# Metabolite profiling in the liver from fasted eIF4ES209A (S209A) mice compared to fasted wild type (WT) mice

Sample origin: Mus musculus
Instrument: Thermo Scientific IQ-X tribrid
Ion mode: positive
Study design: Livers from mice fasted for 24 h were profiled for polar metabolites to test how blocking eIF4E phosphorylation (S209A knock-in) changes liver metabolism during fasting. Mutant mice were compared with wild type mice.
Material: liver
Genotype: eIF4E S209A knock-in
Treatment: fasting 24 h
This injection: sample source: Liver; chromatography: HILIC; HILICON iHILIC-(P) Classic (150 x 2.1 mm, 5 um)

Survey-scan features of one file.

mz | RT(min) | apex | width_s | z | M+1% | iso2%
122.081 | 4.81 | 5.2e5 | 36 | - | - | -
141.066 | 4.83 | 1.3e6 | 9 | 1 | 6 | -
227.043 | 4.83 | 5.7e5 | 11 | 1 | 7 | 6
130.050 | 4.86 | 6.0e6 | 11 | 1 | 5 | -
211.069 | 4.86 | 2.4e6 | 9 | 1 | 7 | -
362.218 | 4.86 | 2.3e6 | 12 | 1 | 19 | 3
84.044 | 4.86 | 8.0e5 | 11 | 1 | 4 | -
129.066 | 4.86 | 5.0e5 | 11 | 1 | 6 | -
189.087 | 4.88 | 2.4e7 | 11 | 1 | 8 | 1
172.061 | 4.88 | 6.1e6 | 11 | 1 | 6 | 1
171.077 | 4.88 | 1.2e6 | 11 | 1 | 7 | -
359.104 | 4.94 | 1.0e7 | 14 | 1 | 12 | 4
132.102 | 4.96 | 5.9e7 | 11 | 1 | 0 | -
86.096 | 4.96 | 2.0e7 | 6 | 1 | 0 | -
133.105 | 4.96 | 4.2e6 | 9 | 1 | 2 | -
244.112 | 4.96 | 1.2e6 | 9 | 1 | 9 | -
87.100 | 4.96 | 1.1e6 | 9 | - | - | -
86.097 | 4.99 | 1.9e7 | 9 | 1 | 0 | -
162.076 | 4.99 | 1.5e6 | 8 | - | - | -
132.108 | 4.99 | 5.2e5 | 8 | - | - | -
262.165 | 5.01 | 4.7e6 | 9 | 1 | 13 | -
187.037 | 5.04 | 6.4e5 | 9 | - | - | -
209.092 | 5.04 | 4.9e5 | 8 | - | - | -
118.086 | 5.06 | 2.6e8 | 12 | 1 | 0 | -
119.090 | 5.06 | 1.5e7 | 12 | 1 | 2 | 1
352.245 | 5.09 | 7.8e5 | 8 | 1 | 19 | -
235.154 | 5.09 | 5.2e5 | 8 | - | - | -
235.165 | 5.11 | 7.5e7 | 11 | 1 | 10 | 1
118.081 | 5.11 | 1.5e6 | 11 | - | - | -
257.147 | 5.11 | 5.3e5 | 8 | - | - | -
321.202 | 5.14 | 9.6e6 | 8 | 1 | 14 | 2
118.091 | 5.14 | 2.1e6 | 14 | - | - | -
119.083 | 5.14 | 9.8e5 | 12 | - | - | -
204.134 | 5.14 | 8.5e5 | 11 | - | - | -
204.114 | 5.14 | 6.4e5 | 11 | - | - | -
204.123 | 5.17 | 1.1e8 | 11 | 1 | 10 | 1
137.046 | 5.17 | 2.2e7 | 11 | 1 | 5 | -
269.088 | 5.17 | 4.7e6 | 11 | 1 | 10 | -
118.089 | 5.17 | 3.1e6 | 14 | 1 | 12 | -
118.092 | 5.17 | 1.7e6 | 12 | - | - | -
537.169 | 5.17 | 6.6e5 | 8 | 1 | 23 | -
118.093 | 5.17 | 5.3e5 | 15 | - | - | -
86.096 | 5.22 | 1.4e7 | 8 | 1 | 5 | -
688.156 | 5.22 | 2.5e6 | 9 | 1 | 27 | 9
132.102 | 5.24 | 4.3e7 | 8 | 1 | 7 | -
157.061 | 5.24 | 1.3e6 | 8 | 1 | 5 | -
302.142 | 5.24 | 7.8e5 | 9 | 1 | 11 | -
86.097 | 5.27 | 1.0e7 | 9 | 1 | 7 | -
218.114 | 5.27 | 1.2e6 | 8 | 1 | 9 | -
201.087 | 5.27 | 1.1e6 | 9 | 1 | 8 | -
330.192 | 5.27 | 5.4e5 | 9 | 1 | 14 | -
150.058 | 5.29 | 3.2e7 | 6 | 1 | 5 | 5
118.086 | 5.32 | 3.2e7 | 11 | - | - | -
133.032 | 5.32 | 6.0e6 | 12 | 1 | 5 | 5
130.086 | 5.32 | 2.3e6 | 9 | 1 | 6 | -
139.050 | 5.32 | 1.1e6 | 12 | 1 | 6 | -
295.129 | 5.32 | 8.8e5 | 8 | 1 | 13 | -
218.139 | 5.35 | 3.5e6 | 9 | 1 | 9 | -
104.053 | 5.35 | 2.9e6 | 9 | 1 | 4 | 4
148.043 | 5.35 | 6.3e5 | 9 | 1 | 5 | -
318.192 | 5.37 | 3.6e6 | 9 | 1 | 16 | 2
234.077 | 5.37 | 1.3e6 | 16 | 1 | 6 | 4
250.051 | 5.40 | 6.6e5 | 22 | 1 | 7 | 11
316.176 | 5.42 | 1.0e7 | 9 | 1 | 15 | 2
173.129 | 5.42 | 2.1e6 | 8 | 1 | 8 | -
248.149 | 5.47 | 3.4e7 | 11 | 1 | 12 | 1
171.113 | 5.47 | 2.1e6 | 74 | - | - | -
144.982 | 5.47 | 6.0e5 | 16 | 1 | 4 | 49
122.081 | 5.47 | 5.8e5 | 33 | - | - | -
176.128 | 5.50 | 7.8e5 | 8 | 1 | 8 | -
205.097 | 5.55 | 1.1e7 | 9 | 1 | 11 | -
188.071 | 5.55 | 6.5e6 | 9 | 1 | 11 | -
159.092 | 5.55 | 7.0e5 | 11 | - | - | -
127.050 | 5.58 | 7.6e5 | 9 | 1 | 5 | -
261.145 | 5.58 | 6.5e5 | 9 | 1 | 10 | -
138.055 | 5.60 | 5.6e7 | 11 | 1 | 8 | -
173.092 | 5.60 | 6.0e5 | 11 | 1 | 10 | -
112.051 | 5.63 | 1.5e6 | 9 | 1 | 5 | -
244.093 | 5.63 | 9.4e5 | 8 | 1 | 9 | -
166.086 | 5.66 | 1.2e6 | 9 | 1 | 8 | -
235.166 | 5.66 | 6.6e5 | 6 | - | - | -
360.202 | 5.68 | 3.8e6 | 16 | 1 | 18 | -
104.071 | 5.71 | 5.5e7 | 11 | 1 | 5 | -
240.096 | 5.71 | 7.8e5 | 8 | 1 | 9 | -
188.128 | 5.71 | 6.8e5 | 11 | 1 | 12 | -
218.114 | 5.73 | 5.2e6 | 9 | 1 | 8 | 3
314.160 | 5.73 | 3.3e6 | 9 | 1 | 13 | 1
245.161 | 5.73 | 7.2e5 | 11 | 1 | 9 | -
304.176 | 5.78 | 1.4e7 | 8 | 1 | 15 | 2
148.097 | 5.78 | 2.1e6 | 9 | 1 | 6 | -
302.160 | 5.78 | 8.1e5 | 12 | 1 | 15 | -
104.072 | 5.78 | 8.0e5 | 11 | 1 | 7 | -
104.074 | 5.78 | 7.2e5 | 11 | 1 | 8 | -
152.057 | 5.78 | 6.8e5 | 8 | 1 | 7 | -
136.062 | 5.78 | 5.9e5 | 34 | 1 | 5 | -
104.075 | 5.78 | 5.1e5 | 12 | 1 | 11 | -
203.103 | 5.78 | 5.1e5 | 14 | 1 | 8 | 30
212.095 | 5.81 | 2.8e7 | 26 | 1 | 7 | 4
204.134 | 5.81 | 2.3e6 | 14 | 1 | 8 | -
130.159 | 5.81 | 2.2e6 | 9 | 1 | 9 | -
204.087 | 5.81 | 1.2e6 | 9 | 1 | 6 | -
244.129 | 5.81 | 7.8e5 | 12 | 1 | 11 | -
122.081 | 5.81 | 5.6e5 | 9 | 1 | 5 | -
332.171 | 5.84 | 5.1e6 | 9 | 1 | 16 | 2
324.061 | 5.84 | 8.2e5 | 9 | 1 | 8 | -
129.102 | 5.84 | 5.7e5 | 9 | 1 | 6 | -
115.050 | 5.86 | 1.4e7 | 8 | 1 | 4 | -
166.072 | 5.86 | 9.0e6 | 8 | 1 | 6 | -
90.055 | 5.86 | 4.7e6 | 6 | 1 | 3 | -
194.085 | 5.86 | 7.9e5 | 51 | 1 | 9 | -
155.043 | 5.86 | 5.1e5 | 6 | - | - | -
133.061 | 5.89 | 1.9e7 | 8 | 1 | 4 | 1
90.091 | 5.89 | 9.4e5 | 18 | 1 | 5 | -
119.090 | 5.91 | 1.9e6 | 11 | 1 | 2 | -
84.081 | 5.91 | 5.3e5 | 5 | 1 | 8 | -
118.086 | 5.94 | 3.1e7 | 11 | 1 | 0 | -
72.081 | 5.94 | 8.6e6 | 11 | 1 | 5 | -
250.129 | 5.94 | 1.9e6 | 9 | 1 | 10 | -
232.118 | 5.94 | 1.4e6 | 9 | 1 | 12 | -
130.086 | 5.96 | 2.0e7 | 9 | 1 | 6 | -
84.081 | 5.96 | 9.4e5 | 6 | 1 | 5 | -
358.186 | 5.96 | 8.2e5 | 9 | 1 | 19 | -
346.186 | 5.96 | 6.4e5 | 19 | 1 | 17 | -
147.047 | 5.99 | 3.3e6 | 8 | 1 | 6 | 4
164.074 | 5.99 | 3.2e6 | 8 | 1 | 6 | -
143.082 | 6.01 | 2.8e6 | 6 | 1 | 7 | -
176.128 | 6.01 | 1.8e6 | 9 | 1 | 8 | -
210.089 | 6.01 | 8.4e5 | 8 | 1 | 7 | -
198.124 | 6.01 | 6.4e5 | 11 | 1 | 10 | -
153.041 | 6.04 | 3.6e6 | 8 | 1 | 5 | -
276.127 | 6.04 | 3.4e6 | 8 | 1 | 13 | 5
285.083 | 6.04 | 3.2e6 | 8 | 1 | 10 | -
290.160 | 6.04 | 2.4e6 | 8 | 1 | 12 | -
240.109 | 6.04 | 1.1e6 | 8 | 1 | 9 | -
378.134 | 6.04 | 5.3e5 | 9 | 1 | 20 | -
334.186 | 6.07 | 6.5e7 | 9 | 1 | 17 | 2
160.097 | 6.09 | 9.3e6 | 8 | 1 | 7 | 1
116.074 | 6.09 | 1.3e6 | 9 | - | - | -
205.101 | 6.09 | 5.1e5 | 11 | - | - | -
70.065 | 6.12 | 7.8e6 | 9 | 1 | 4 | -
278.142 | 6.12 | 9.6e5 | 11 | 1 | 12 | 7
116.075 | 6.12 | 7.1e5 | 11 | - | - | -
116.071 | 6.14 | 1.1e8 | 9 | 1 | 0 | -
117.074 | 6.14 | 6.8e6 | 9 | 1 | 2 | -
327.159 | 6.14 | 5.5e5 | 14 | 1 | 15 | -
131.082 | 6.17 | 5.1e5 | 9 | - | - | -
302.160 | 6.20 | 1.4e6 | 9 | 1 | 12 | 2
276.144 | 6.20 | 5.4e5 | 8 | 1 | 12 | -
284.099 | 6.22 | 1.7e6 | 11 | 1 | 11 | 2
152.057 | 6.22 | 1.2e6 | 11 | 1 | 5 | -
348.202 | 6.22 | 9.3e5 | 9 | 1 | 17 | -
203.139 | 6.22 | 6.6e5 | 8 | 1 | 8 | -
282.120 | 6.25 | 9.1e5 | 11 | 1 | 11 | -
146.081 | 6.27 | 9.1e6 | 8 | 1 | 6 | -
170.093 | 6.27 | 8.4e6 | 19 | 1 | 8 | -
288.145 | 6.27 | 5.1e6 | 8 | 1 | 13 | -
267.137 | 6.27 | 1.1e6 | 8 | 1 | 9 | -
241.117 | 6.27 | 4.8e5 | 9 | - | - | -
232.118 | 6.30 | 1.4e6 | 9 | 1 | 11 | -
214.108 | 6.30 | 8.7e5 | 8 | - | - | -
102.091 | 6.30 | 7.8e5 | 5 | - | - | -
143.082 | 6.30 | 7.5e5 | 14 | 1 | 7 | -
209.096 | 6.32 | 1.3e6 | 8 | 1 | 6 | -
120.102 | 6.32 | 4.9e5 | 9 | - | - | -
290.160 | 6.35 | 2.5e8 | 8 | 1 | 15 | 2
182.081 | 6.35 | 2.2e7 | 8 | 1 | 10 | -
165.055 | 6.35 | 3.3e6 | 8 | 1 | 10 | -
190.144 | 6.35 | 1.9e6 | 9 | 1 | 9 | -
136.076 | 6.35 | 1.8e6 | 8 | 1 | 8 | -
72.539 | 6.35 | 1.2e6 | 9 | - | - | -
786.164 | 6.38 | 5.8e6 | 9 | 1 | 34 | 9
122.081 | 6.38 | 5.1e6 | 8 | 1 | 4 | -
290.145 | 6.38 | 1.5e6 | 8 | - | - | -
376.197 | 6.38 | 7.6e5 | 8 | 1 | 14 | -
290.135 | 6.38 | 5.5e5 | 8 | - | - | -
189.123 | 6.40 | 7.2e6 | 6 | 1 | 9 | -
198.089 | 6.40 | 6.6e6 | 6 | 1 | 7 | -
378.213 | 6.40 | 5.1e6 | 8 | 1 | 17 | -
332.146 | 6.40 | 1.2e6 | 8 | 1 | 17 | -
350.102 | 6.40 | 6.7e5 | 6 | - | - | -
229.155 | 6.40 | 5.6e5 | 8 | 1 | 12 | -
304.176 | 6.43 | 1.5e6 | 8 | 1 | 15 | -
161.092 | 6.45 | 9.6e5 | 8 | - | - | -
204.123 | 6.45 | 6.9e5 | 6 | - | - | -
332.171 | 6.48 | 2.3e6 | 8 | - | - | -
247.058 | 6.48 | 1.3e6 | 9 | - | - | -
247.129 | 6.48 | 6.8e5 | 9 | - | - | -
162.112 | 6.50 | 5.6e8 | 8 | 1 | 8 | 1
163.110 | 6.50 | 1.9e6 | 8 | - | - | -
323.218 | 6.53 | 8.9e6 | 6 | - | - | -
162.104 | 6.53 | 3.5e6 | 12 | - | - | -
162.102 | 6.53 | 1.4e6 | 14 | - | - | -
102.091 | 6.53 | 6.3e5 | 9 | - | - | -
258.064 | 6.53 | 5.8e5 | 15 | - | - | -
162.106 | 6.55 | 3.0e6 | 9 | - | - | -
167.049 | 6.63 | 6.7e6 | 7 | 1 | 5 | -
279.119 | 6.63 | 2.6e6 | 7 | 1 | 14 | -
122.081 | 6.63 | 1.3e6 | 21 | - | - | -
101.060 | 6.63 | 9.4e5 | 7 | - | - | -
160.133 | 6.65 | 3.3e8 | 7 | 1 | 8 | -
